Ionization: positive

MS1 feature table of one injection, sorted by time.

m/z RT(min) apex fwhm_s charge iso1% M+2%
470.206 13.47 6.3e1 5 - - -
141.982 13.48 4.0e1 20 - - -
658.298 13.51 1.2e2 20 - - -
392.269 13.51 6.6e1 3 - - -
615.412 13.52 5.8e1 8 - - -
541.388 13.54 5.2e1 14 - - -
471.208 13.54 4.0e1 6 - - -
140.995 13.55 7.8e1 16 - - -
470.209 13.56 6.6e1 10 - - -
616.416 13.56 5.2e1 19 - - -
238.199 13.56 4.4e1 9 - - -
375.163 13.56 4.9e1 7 - - -
513.359 13.57 1.3e2 16 1 34 -
281.064 13.57 4.0e1 5 - - -
633.420 13.58 6.1e1 12 - - -
606.249 13.59 8.8e1 17 - - -
599.410 13.59 5.8e1 14 - - -
470.211 13.59 5.6e1 8 - - -
617.426 13.60 5.7e1 5 - - -
243.884 13.61 1.0e2 25 - - -
715.401 13.61 4.7e1 11 - - -
524.371 13.61 1.2e2 20 - - -
149.022 13.62 6.3e1 4 - - -
531.366 13.62 6.0e1 6 - - -
673.291 13.63 1.0e2 12 - - -
743.485 13.63 4.1e1 18 - - -
375.168 13.65 4.5e1 9 - - -
525.376 13.65 4.2e1 9 - - -
595.479 13.66 5.2e1 4 1 49 -
184.986 13.67 1.1e2 31 - - -
672.287 13.68 6.9e1 7 - - -
243.883 13.71 1.0e2 21 - - -
595.471 13.71 5.4e1 4 - - -
597.491 13.73 5.0e1 8 1 39 -
703.289 13.74 7.0e1 4 - - -
689.276 13.74 6.4e1 3 1 39 -
531.369 13.74 5.4e1 20 - - -
752.510 13.75 8.9e1 10 1 52 -
572.474 13.75 4.9e1 15 - - -
186.981 13.75 4.6e1 19 - - -
238.197 13.75 4.5e1 3 - - -
608.260 13.76 1.7e2 9 - - -
140.991 13.77 7.4e1 7 - - -
223.987 13.77 3.9e1 27 - - -
715.409 13.78 5.7e1 4 - - -
140.975 13.78 4.9e1 4 - - -
753.501 13.78 4.8e1 8 - - -
707.474 13.79 5.5e1 6 - - -
641.284 13.79 5.5e1 9 - - -
101.966 13.80 5.2e1 15 - - -
658.292 13.80 4.9e1 17 - - -
673.282 13.81 7.3e1 7 - - -
595.468 13.81 4.7e1 3 - - -
613.488 13.82 4.7e1 7 - - -
313.269 13.83 6.2e1 10 - - -
140.994 13.83 5.5e1 3 - - -
117.959 13.83 5.5e1 7 - - -
649.411 13.83 7.7e1 13 - - -
317.212 13.84 5.7e1 6 - - -
399.256 13.84 4.3e1 5 - - -
654.272 13.85 6.1e1 4 - - -
280.263 13.85 5.3e1 19 - - -
631.405 13.85 5.1e1 5 - - -
632.409 13.85 5.1e1 7 - - -
382.245 13.85 4.2e1 13 - - -
743.494 13.85 4.0e1 6 - - -
182.962 13.86 1.2e2 31 1 20 -
383.256 13.87 7.4e1 12 - - -
738.510 13.87 5.3e1 19 - - -
618.422 13.88 7.1e1 15 - - -
707.465 13.88 5.2e1 6 - - -
672.429 13.89 7.3e1 4 - - -
687.283 13.89 5.2e1 3 - - -
689.293 13.89 4.6e1 7 - - -
149.023 13.90 6.2e1 21 - - -
117.961 13.90 6.0e1 31 - - -
638.270 13.90 5.1e1 9 - - -
613.476 13.90 4.8e1 6 - - -
631.395 13.90 4.6e1 5 - - -
712.451 13.91 6.4e1 6 1 52 -
140.997 13.92 5.2e1 3 - - -
752.498 13.93 1.2e2 59 - - -
317.205 13.93 4.5e1 4 - - -
687.296 13.94 7.3e1 8 - - -
557.390 13.94 4.0e1 12 - - -
670.295 13.95 1.6e2 15 - - -
597.476 13.95 4.6e1 4 - - -
703.296 13.96 9.4e1 22 1 53 -
243.885 13.96 8.7e1 9 - - -
313.273 13.97 5.6e1 13 - - -
753.503 13.97 5.4e1 5 - - -
632.407 13.97 4.6e1 6 - - -
669.274 13.98 7.4e1 14 - - -
781.561 13.98 4.8e1 5 - - -
688.302 13.98 4.0e1 18 - - -
634.421 13.99 8.4e1 14 - - -
673.293 14.00 8.4e1 20 - - -
736.494 14.00 4.4e1 4 - - -
335.151 14.01 1.6e2 14 1 23 -
600.418 14.01 1.3e2 14 1 49 15
712.456 14.01 7.8e1 19 - - -
738.512 14.01 5.3e1 7 - - -
392.273 14.01 5.2e1 11 - - -
672.290 14.02 1.2e2 15 - - -
753.496 14.02 6.9e1 38 - - -
138.980 14.03 6.8e1 8 - - -
623.290 14.03 6.4e1 7 - - -
337.147 14.04 7.5e1 6 - - -
657.295 14.05 8.8e1 8 - - -
177.054 14.05 7.5e1 82 - - -
393.279 14.05 5.1e1 7 - - -
245.881 14.05 4.1e1 20 - - -
817.490 14.08 9.6e1 7 1 52 -
743.487 14.08 5.6e1 10 - - -
140.994 14.08 4.3e1 10 - - -
704.303 14.08 4.3e1 5 - - -
736.484 14.09 5.1e1 6 - - -
650.422 14.09 5.1e1 5 - - -
687.298 14.10 7.4e1 9 - - -
435.288 14.10 5.2e1 4 - - -
613.486 14.11 4.4e1 3 - - -
673.430 14.11 6.0e1 4 - - -
772.472 14.11 4.5e1 6 - - -
140.988 14.12 5.3e1 6 - - -
181.121 14.12 5.0e1 16 - - -
450.268 14.13 1.2e2 5 - - -
177.056 14.13 6.4e1 12 - - -
355.284 14.14 8.1e1 15 1 31 -
651.412 14.14 4.5e1 9 - - -
631.401 14.15 1.2e2 15 - - -
665.401 14.15 6.9e1 8 - - -
572.473 14.15 6.7e1 19 - - -
738.509 14.15 5.9e1 17 - - -
812.515 14.15 4.4e1 6 - - -
291.195 14.16 5.2e1 10 - - -
736.494 14.16 4.9e1 3 - - -
799.423 14.16 4.1e1 8 - - -
649.411 14.16 1.4e2 18 - - -
583.418 14.16 9.9e1 10 1 43 23
743.481 14.16 7.5e1 17 - - -
707.471 14.16 6.3e1 6 - - -
607.111 14.16 5.9e1 10 - - -
381.244 14.16 5.1e1 13 - - -
645.392 14.16 4.4e1 7 - - -
383.256 14.17 1.5e2 15 1 30 -
573.403 14.17 1.3e2 7 - - -
509.179 14.17 5.3e1 6 - - -
647.396 14.17 4.6e1 5 - - -
299.199 14.17 4.6e1 7 1 31 -
533.344 14.17 4.4e1 12 - - -
672.426 14.18 1.3e2 5 - - -
506.189 14.18 1.3e2 11 - - -
573.393 14.18 1.1e2 9 1 54 -
317.210 14.18 1.1e2 12 1 29 -
582.404 14.18 7.4e1 12 - - -
508.184 14.18 7.0e1 8 - - -
435.287 14.18 6.6e1 8 - - -
772.484 14.18 5.0e1 10 1 52 -
245.226 14.18 4.8e1 29 - - -
991.555 14.18 4.5e1 4 - - -
899.535 14.18 4.3e1 4 - - -
598.406 14.19 9.9e1 5 - - -
650.414 14.19 8.2e1 16 - - -
451.281 14.19 7.8e1 4 - - -
796.521 14.19 7.3e1 14 - - -
343.229 14.19 4.5e1 5 - - -
597.493 14.19 4.3e1 5 - - -
313.274 14.19 4.0e1 4 - - -
581.402 14.20 1.7e2 13 1 44 -
956.444 14.20 4.6e1 11 - - -
316.203 14.20 4.4e1 11 - - -
597.399 14.21 1.1e2 12 - - -
501.355 14.21 5.8e1 9 - - -
663.412 14.21 5.7e1 8 - - -
632.403 14.22 9.0e1 9 - - -
732.558 14.22 4.5e1 23 - - -
709.468 14.22 4.2e1 12 - - -
818.476 14.22 6.0e1 9 - - -
264.240 14.22 5.4e1 16 - - -
399.309 14.22 4.0e1 5 - - -
801.479 14.23 1.8e2 17 1 48 -
898.532 14.23 1.6e2 50 - - -
953.450 14.24 1.8e2 34 - - -
707.461 14.24 6.8e1 7 - - -
672.422 14.25 1.4e2 28 - - -
391.280 14.25 4.9e1 23 - - -
920.514 14.25 4.7e1 2 - - -
477.227 14.25 4.0e1 4 - - -
879.529 14.26 6.0e1 10 - - -
648.403 14.26 4.9e1 14 - - -
315.195 14.26 4.5e1 10 - - -
585.216 14.27 5.7e1 20 - - -
432.259 14.27 2.0e2 53 1 30 -
244.952 14.27 7.3e1 21 - - -
606.116 14.27 4.4e1 20 - - -
663.423 14.27 4.4e1 5 - - -
817.473 14.28 1.1e2 17 - - -
631.393 14.28 8.8e1 5 - - -
736.497 14.28 5.9e1 21 1 62 -
571.472 14.29 1.3e2 74 - - -
954.454 14.29 9.3e1 37 - - -
673.422 14.29 8.5e1 15 - - -
597.393 14.30 9.3e1 6 - - -
736.486 14.30 6.5e1 11 1 56 -
879.516 14.30 6.0e1 8 - - -
619.427 14.30 4.9e1 5 - - -
544.191 14.30 4.6e1 29 - - -
689.291 14.30 4.1e1 3 - - -
607.111 14.31 6.8e1 10 - - -
313.270 14.31 4.1e1 6 - - -
574.391 14.31 4.1e1 2 - - -
595.471 14.32 6.8e1 31 - - -
495.319 14.32 4.3e1 8 - - -
1053.369 14.32 4.3e1 4 - - -
681.413 14.32 4.0e1 3 - - -
533.344 14.32 4.4e1 4 - - -
707.473 14.33 6.8e1 5 - - -
800.485 14.33 5.6e1 4 - - -
754.514 14.33 4.2e1 11 - - -
432.255 14.35 1.9e2 7 - - -
508.185 14.35 6.0e1 9 - - -
780.547 14.36 1.3e2 43 - - -
956.444 14.36 5.7e1 7 - - -
818.486 14.36 4.9e1 6 - - -
477.221 14.36 4.2e1 12 - - -
242.955 14.37 1.6e2 38 - - -
269.175 14.37 6.0e1 11 - - -
670.283 14.37 5.5e1 8 - - -
184.983 14.37 4.5e1 3 - - -
719.276 14.37 4.4e1 4 - - -
480.306 14.38 8.8e1 17 - - -
339.280 14.38 8.1e1 18 - - -
712.458 14.38 8.0e1 12 1 63 -
669.269 14.38 4.4e1 13 - - -
658.286 14.38 4.6e1 3 - - -
673.292 14.38 4.3e1 4 - - -
339.276 14.39 7.3e1 5 - - -
634.424 14.40 5.6e1 4 - - -
597.407 14.41 6.6e1 3 - - -
672.290 14.41 6.5e1 3 - - -
673.283 14.41 4.9e1 5 - - -
509.185 14.41 4.7e1 22 - - -
708.482 14.41 4.1e1 4 - - -
657.285 14.42 1.5e2 14 - - -
571.467 14.42 1.3e2 4 - - -
494.323 14.42 1.2e2 40 - - -
244.950 14.42 7.3e1 15 - - -
138.977 14.42 5.9e1 6 - - -
549.334 14.42 4.5e1 13 - - -
665.398 14.42 4.5e1 5 - - -
689.280 14.43 5.1e1 7 - - -
920.501 14.43 4.1e1 4 - - -
739.486 14.43 4.0e1 7 - - -
450.269 14.43 1.6e2 39 - - -
184.987 14.43 5.5e1 3 - - -
572.471 14.44 6.4e1 11 - - -
169.026 14.44 5.3e1 43 - - -
738.498 14.44 5.3e1 3 - - -
495.323 14.44 4.2e1 16 - - -
712.452 14.45 7.9e1 7 - - -
707.465 14.45 7.1e1 10 - - -
229.142 14.45 5.3e1 29 - - -
673.432 14.45 4.3e1 7 - - -
671.288 14.46 1.5e2 10 - - -
243.886 14.46 5.5e1 17 - - -
989.537 14.46 5.4e1 11 - - -
480.309 14.47 8.9e1 13 - - -
703.274 14.47 5.8e1 9 - - -
509.178 14.47 4.4e1 9 - - -
802.492 14.47 4.4e1 9 - - -
919.510 14.48 7.9e1 10 - - -
670.278 14.48 6.0e1 8 - - -
879.506 14.48 4.4e1 4 - - -
670.293 14.49 5.8e1 8 - - -
140.989 14.49 4.2e1 4 - - -
687.276 14.49 6.5e1 11 - - -
800.477 14.50 1.6e2 12 - - -
899.529 14.50 7.2e1 18 - - -
269.176 14.50 6.0e1 9 - - -
244.953 14.50 5.4e1 11 - - -
669.288 14.50 5.3e1 6 - - -
102.128 14.50 4.2e1 101 - - -
659.254 14.51 8.0e1 3 1 41 -
738.500 14.51 6.5e1 3 - - -
636.260 14.52 9.3e1 10 - - -
815.443 14.52 6.5e1 4 - - -
649.416 14.52 5.0e1 6 - - -
596.476 14.52 4.7e1 16 - - -
367.192 14.52 4.3e1 6 - - -
256.262 14.53 9.1e1 13 - - -
339.279 14.53 7.7e1 27 - - -
743.483 14.53 5.0e1 4 - - -
808.527 14.53 4.5e1 9 - - -
822.527 14.53 4.4e1 17 - - -
533.352 14.54 4.5e1 5 - - -
597.424 14.54 1.9e2 4 - - -
638.438 14.54 5.3e1 14 - - -
796.518 14.54 4.4e1 5 - - -
784.476 14.55 9.4e1 10 1 56 -
794.502 14.56 7.3e1 11 - - -
582.408 14.56 5.6e1 9 - - -
639.417 14.56 5.1e1 4 - - -
709.468 14.56 5.0e1 9 - - -
656.428 14.57 1.0e2 10 1 43 -
635.417 14.57 5.2e1 4 - - -
317.208 14.57 4.0e1 8 - - -
583.413 14.58 1.4e2 10 - - -
581.407 14.58 9.0e1 3 - - -
738.510 14.58 5.5e1 5 - - -
508.180 14.58 5.3e1 7 - - -
383.259 14.58 4.7e1 13 - - -
817.480 14.59 7.8e1 8 - - -
581.400 14.59 7.6e1 11 - - -
631.400 14.59 7.4e1 15 - - -
584.421 14.60 9.5e1 10 - - -
639.405 14.60 7.1e1 5 - - -
632.408 14.60 6.1e1 12 - - -
742.296 14.60 5.7e1 6 - - -
607.295 14.60 4.8e1 9 - - -
572.474 14.61 5.8e1 6 - - -
671.282 14.61 5.5e1 5 - - -
557.396 14.61 5.3e1 9 - - -
673.417 14.61 4.3e1 10 - - -
573.484 14.61 4.0e1 11 - - -
634.415 14.62 1.0e2 7 1 55 -
602.427 14.62 9.0e1 8 - - -
381.242 14.62 6.3e1 15 - - -
607.110 14.62 5.5e1 16 - - -
640.281 14.62 5.4e1 5 - - -
367.260 14.62 4.9e1 4 - - -
673.428 14.62 4.8e1 10 - - -
451.283 14.62 4.7e1 6 - - -
619.428 14.63 7.3e1 2 1 24 -
433.263 14.63 5.1e1 5 - - -
391.282 14.63 4.1e1 14 - - -
649.411 14.64 8.0e1 13 1 47 -
563.263 14.64 4.0e1 8 1 45 -
508.186 14.65 4.3e1 5 - - -
643.274 14.65 1.0e2 11 - - -
582.398 14.65 4.9e1 6 - - -
657.426 14.65 4.1e1 5 - - -
572.467 14.66 6.7e1 5 - - -
585.427 14.66 5.8e1 9 - - -
627.282 14.67 1.5e2 11 - - -
265.261 14.67 4.3e1 5 - - -
899.525 14.68 5.2e1 5 - - -
643.449 14.68 4.6e1 12 - - -
245.220 14.68 4.2e1 4 - - -
708.463 14.68 4.1e1 5 - - -
541.387 14.69 1.4e2 10 1 52 -
559.401 14.69 1.1e2 5 - - -
759.420 14.69 9.0e1 5 - - -
655.284 14.69 5.5e1 3 - - -
381.247 14.69 4.1e1 4 - - -
264.196 14.70 1.6e2 7 - - -
264.865 14.70 8.4e1 10 - - -
328.251 14.70 5.8e1 11 - - -
311.244 14.70 4.9e1 9 - - -
533.341 14.70 4.4e1 7 - - -
711.502 14.70 4.0e1 10 - - -
292.230 14.71 2.0e2 6 - - -
262.843 14.71 1.7e2 10 - - -
278.246 14.71 1.5e2 5 1 19 -
801.468 14.71 8.6e1 15 1 55 -
626.274 14.71 7.5e1 11 - - -
644.277 14.71 4.1e1 6 - - -
740.513 14.71 4.0e1 8 - - -
817.482 14.71 7.1e1 3 - - -
989.550 14.71 5.6e1 10 1 60 -
659.278 14.71 5.1e1 4 - - -
244.954 14.71 4.7e1 5 - - -
294.242 14.71 4.2e1 10 - - -
326.234 14.71 4.0e1 8 - - -
292.227 14.72 2.0e2 11 - - -
738.490 14.72 8.5e1 9 - - -
712.460 14.72 5.8e1 3 - - -
766.498 14.72 5.7e1 8 - - -
739.483 14.72 5.4e1 6 - - -
765.469 14.72 4.7e1 6 - - -
640.288 14.72 4.4e1 6 - - -
264.540 14.73 1.4e2 9 - - -
278.251 14.74 1.5e2 5 - - -
223.186 14.74 4.0e1 11 - - -
745.458 14.75 6.7e1 9 - - -
709.482 14.75 5.1e1 5 - - -
657.285 14.75 4.5e1 4 - - -
310.240 14.76 1.6e2 9 - - -
954.445 14.76 5.5e1 7 - - -
752.499 14.76 9.6e1 16 - - -
687.291 14.76 9.6e1 4 1 50 -
815.441 14.76 6.4e1 4 - - -
293.233 14.76 4.9e1 4 - - -
879.525 14.77 5.8e1 5 - - -
822.540 14.77 4.1e1 3 - - -
707.462 14.78 8.2e1 22 1 50 -
641.296 14.78 6.7e1 9 - - -
255.228 14.78 5.7e1 9 - - -
740.498 14.78 4.4e1 6 - - -
642.285 14.78 4.3e1 7 - - -
731.468 14.78 4.0e1 5 - - -
